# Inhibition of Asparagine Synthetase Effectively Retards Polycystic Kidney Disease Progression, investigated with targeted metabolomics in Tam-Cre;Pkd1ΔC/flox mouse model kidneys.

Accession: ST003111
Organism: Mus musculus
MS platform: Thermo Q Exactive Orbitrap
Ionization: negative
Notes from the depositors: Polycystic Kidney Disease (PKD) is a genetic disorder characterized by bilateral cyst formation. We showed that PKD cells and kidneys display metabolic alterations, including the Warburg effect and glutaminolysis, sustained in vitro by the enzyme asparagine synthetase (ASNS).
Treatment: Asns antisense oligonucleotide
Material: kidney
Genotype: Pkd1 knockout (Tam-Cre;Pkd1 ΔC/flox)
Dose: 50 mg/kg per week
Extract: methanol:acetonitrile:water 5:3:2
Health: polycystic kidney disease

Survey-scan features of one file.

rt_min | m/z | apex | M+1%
0.76 | 676.887 | 6.8e4 | -
0.76 | 323.959 | 6.7e4 | -
0.76 | 668.900 | 6.1e4 | -
0.76 | 512.938 | 6.0e4 | -
0.76 | 682.936 | 5.5e4 | -
0.76 | 790.878 | 5.3e4 | -
0.76 | 458.967 | 6.2e5 | 11
0.76 | 746.986 | 5.5e5 | -
0.76 | 762.960 | 4.6e5 | -
0.76 | 666.942 | 4.5e5 | 20
0.76 | 606.942 | 4.5e5 | -
0.76 | 688.944 | 3.9e5 | -
0.76 | 524.996 | 3.8e5 | -
0.76 | 590.968 | 3.8e5 | 19
0.76 | 346.974 | 3.7e5 | -
0.76 | 508.964 | 3.5e5 | 17
0.76 | 166.994 | 3.2e5 | -
0.76 | 472.946 | 3.0e5 | -
0.76 | 248.997 | 2.9e5 | -
0.76 | 786.921 | 2.7e5 | -
0.76 | 778.934 | 2.7e5 | -
0.76 | 770.947 | 2.6e5 | -
0.76 | 614.928 | 2.5e5 | -
0.76 | 674.929 | 2.4e5 | -
0.76 | 553.994 | 2.0e5 | -
0.76 | 756.932 | 2.0e5 | -
0.76 | 802.895 | 1.9e5 | -
0.76 | 844.963 | 1.7e5 | -
0.76 | 772.906 | 1.7e5 | -
0.76 | 764.918 | 1.7e5 | -
0.76 | 868.924 | 1.6e5 | -
0.76 | 860.937 | 1.3e5 | -
0.76 | 332.958 | 1.3e5 | -
0.76 | 788.880 | 1.2e5 | -
0.76 | 846.921 | 1.2e5 | -
0.76 | 652.966 | 1.1e5 | -
0.76 | 622.973 | 9.9e4 | -
0.76 | 698.889 | 8.6e4 | -
0.76 | 926.966 | 8.2e4 | -
0.76 | 712.905 | 8.1e4 | -
0.76 | 616.926 | 8.0e4 | -
0.76 | 920.938 | 7.6e4 | -
0.76 | 600.934 | 6.4e4 | -
0.76 | 698.929 | 6.3e4 | -
0.76 | 534.923 | 5.7e4 | -
0.77 | 434.948 | 5.5e5 | 16
0.77 | 696.931 | 3.1e5 | -
0.77 | 704.918 | 2.8e5 | 17
0.77 | 592.926 | 2.7e5 | -
0.77 | 682.916 | 1.9e5 | 36
0.77 | 600.913 | 1.6e5 | -
0.77 | 852.951 | 1.5e5 | -
0.77 | 570.923 | 1.4e5 | -
0.77 | 854.908 | 1.2e5 | -
0.77 | 884.898 | 1.2e5 | -
0.77 | 113.993 | 9.7e4 | -
0.77 | 736.866 | 9.0e4 | -
0.77 | 662.908 | 8.9e4 | -
0.77 | 934.953 | 8.1e4 | -
0.77 | 780.892 | 7.3e4 | -
0.77 | 728.937 | 6.8e4 | -
0.77 | 623.919 | 6.5e4 | -
0.77 | 692.861 | 5.9e4 | -
0.77 | 804.854 | 5.3e4 | -
0.77 | 322.955 | 5.5e5 | -
0.77 | 420.932 | 3.2e5 | -
0.77 | 638.889 | 2.0e5 | -
0.77 | 308.940 | 1.1e5 | -
0.77 | 324.953 | 9.9e4 | -
0.77 | 794.909 | 9.5e4 | -
0.77 | 518.909 | 9.1e4 | -
0.77 | 210.963 | 7.7e4 | -
0.77 | 594.884 | 7.0e4 | -
0.77 | 490.915 | 6.8e4 | -
0.78 | 158.989 | 6.4e5 | -
0.78 | 376.963 | 6.1e5 | 15
0.78 | 474.940 | 2.5e5 | -
0.78 | 608.900 | 2.5e5 | -
0.78 | 442.935 | 2.3e5 | -
0.78 | 392.937 | 2.2e5 | -
0.78 | 540.912 | 2.2e5 | -
0.78 | 254.968 | 2.2e5 | -
0.78 | 510.923 | 2.1e5 | -
0.78 | 144.973 | 2.0e5 | -
0.78 | 460.925 | 2.0e5 | -
0.78 | 532.925 | 1.6e5 | -
0.78 | 526.897 | 1.5e5 | -
0.78 | 706.877 | 1.5e5 | -
0.78 | 542.928 | 1.4e5 | -
0.78 | 556.886 | 1.2e5 | -
0.78 | 624.874 | 1.2e5 | -
0.78 | 338.929 | 1.1e5 | -
0.78 | 158.995 | 1.0e5 | -
0.78 | 450.922 | 1.0e5 | -
0.78 | 354.943 | 9.9e4 | -
0.78 | 630.902 | 9.6e4 | -
0.78 | 542.871 | 8.6e4 | -
0.78 | 564.931 | 8.5e4 | -
0.78 | 406.917 | 8.4e4 | -
0.78 | 580.905 | 8.1e4 | -
0.78 | 476.938 | 7.6e4 | -
0.78 | 722.850 | 6.9e4 | -
0.78 | 678.883 | 5.8e4 | -
0.78 | 234.981 | 5.4e4 | -
0.78 | 262.955 | 4.0e5 | -
0.78 | 128.960 | 2.9e5 | -
0.78 | 362.948 | 2.9e5 | -
0.78 | 360.932 | 2.8e5 | -
0.78 | 294.960 | 2.5e5 | -
0.78 | 196.983 | 2.4e5 | -
0.78 | 344.958 | 2.4e5 | -
0.78 | 246.981 | 2.0e5 | -
0.78 | 458.909 | 1.7e5 | -
0.78 | 428.920 | 1.5e5 | -
0.78 | 280.945 | 1.3e5 | -
0.78 | 378.922 | 1.3e5 | -
0.78 | 376.906 | 1.3e5 | -
0.78 | 222.135 | 1.2e5 | -
0.78 | 444.894 | 1.0e5 | -
0.78 | 482.928 | 7.6e4 | -
0.78 | 182.968 | 7.0e4 | -
0.78 | 498.902 | 6.7e4 | -
0.78 | 446.909 | 6.4e4 | -
0.78 | 240.952 | 6.3e4 | -
0.78 | 596.880 | 5.9e4 | -
0.78 | 348.932 | 5.9e4 | -
0.78 | 414.904 | 5.8e4 | -
0.78 | 468.912 | 5.6e4 | -
0.79 | 114.980 | 3.1e5 | -
0.79 | 278.929 | 2.8e5 | -
0.79 | 264.913 | 1.8e5 | -
0.79 | 346.916 | 1.7e5 | -
0.79 | 330.943 | 1.3e5 | -
0.79 | 158.970 | 1.2e5 | -
0.79 | 302.948 | 8.8e4 | -
0.79 | 400.925 | 8.4e4 | -
0.79 | 290.188 | 8.1e4 | -
0.79 | 318.922 | 7.9e4 | -
0.79 | 362.890 | 7.9e4 | -
0.79 | 384.951 | 6.3e4 | -
0.79 | 386.909 | 5.7e4 | -
0.79 | 334.895 | 5.6e4 | -
0.79 | 316.927 | 5.4e4 | -
0.79 | 84.991 | 3.1e5 | -
0.79 | 248.939 | 2.2e5 | -
0.79 | 220.945 | 2.0e5 | -
0.79 | 236.919 | 1.2e5 | -
0.79 | 232.966 | 9.6e4 | -
0.79 | 288.932 | 8.2e4 | -
0.79 | 304.906 | 7.3e4 | -
0.79 | 332.901 | 5.5e4 | -
0.79 | 126.965 | 5.5e5 | -
0.79 | 204.971 | 9.6e4 | -
0.79 | 206.929 | 9.5e4 | -
0.79 | 222.903 | 9.2e4 | -
0.79 | 302.890 | 7.0e4 | -
0.79 | 234.924 | 6.9e4 | -
0.80 | 160.936 | 1.4e5 | -
0.80 | 100.965 | 9.1e4 | -
0.80 | 190.955 | 6.2e4 | -
0.80 | 124.007 | 5.5e4 | -
0.80 | 94.981 | 1.3e5 | -
0.80 | 220.887 | 1.1e5 | -
0.80 | 204.913 | 7.8e4 | -
0.80 | 100.986 | 7.7e4 | -
0.80 | 286.916 | 6.0e4 | -
0.81 | 178.934 | 6.4e4 | -
0.83 | 80.917 | 4.4e5 | -
0.83 | 195.906 | 5.9e4 | -
0.84 | 194.906 | 3.8e5 | -
0.85 | 75.009 | 3.0e5 | 3
0.85 | 180.067 | 1.6e5 | -
0.85 | 135.031 | 1.4e5 | -
0.85 | 111.020 | 1.3e5 | -
0.85 | 74.025 | 2.4e5 | -
0.86 | 75.009 | 3.1e5 | -
0.86 | 120.032 | 1.2e5 | -
0.87 | 243.062 | 5.1e5 | 10
0.87 | 180.067 | 4.2e5 | 9
0.87 | 135.031 | 4.0e5 | 5
0.87 | 250.951 | 5.4e4 | -
0.87 | 97.041 | 1.8e5 | -
0.87 | 212.090 | 7.3e4 | -
0.88 | 68.014 | 3.0e5 | -
0.88 | 98.025 | 3.0e5 | -
0.88 | 115.051 | 2.2e5 | -
0.88 | 117.929 | 1.4e5 | -
0.88 | 134.047 | 5.7e4 | -
0.88 | 193.963 | 5.5e4 | -
0.89 | 174.955 | 1.2e5 | -
0.89 | 174.992 | 5.6e4 | -
0.90 | 126.965 | 5.2e5 | -
0.92 | 194.906 | 3.6e5 | -
0.92 | 130.087 | 1.5e5 | -
0.92 | 121.030 | 9.5e4 | -
0.93 | 109.041 | 1.3e5 | -
0.93 | 126.965 | 5.3e5 | -
0.93 | 98.025 | 2.8e5 | -
0.94 | 99.020 | 1.2e5 | -
0.95 | 86.025 | 1.6e5 | -
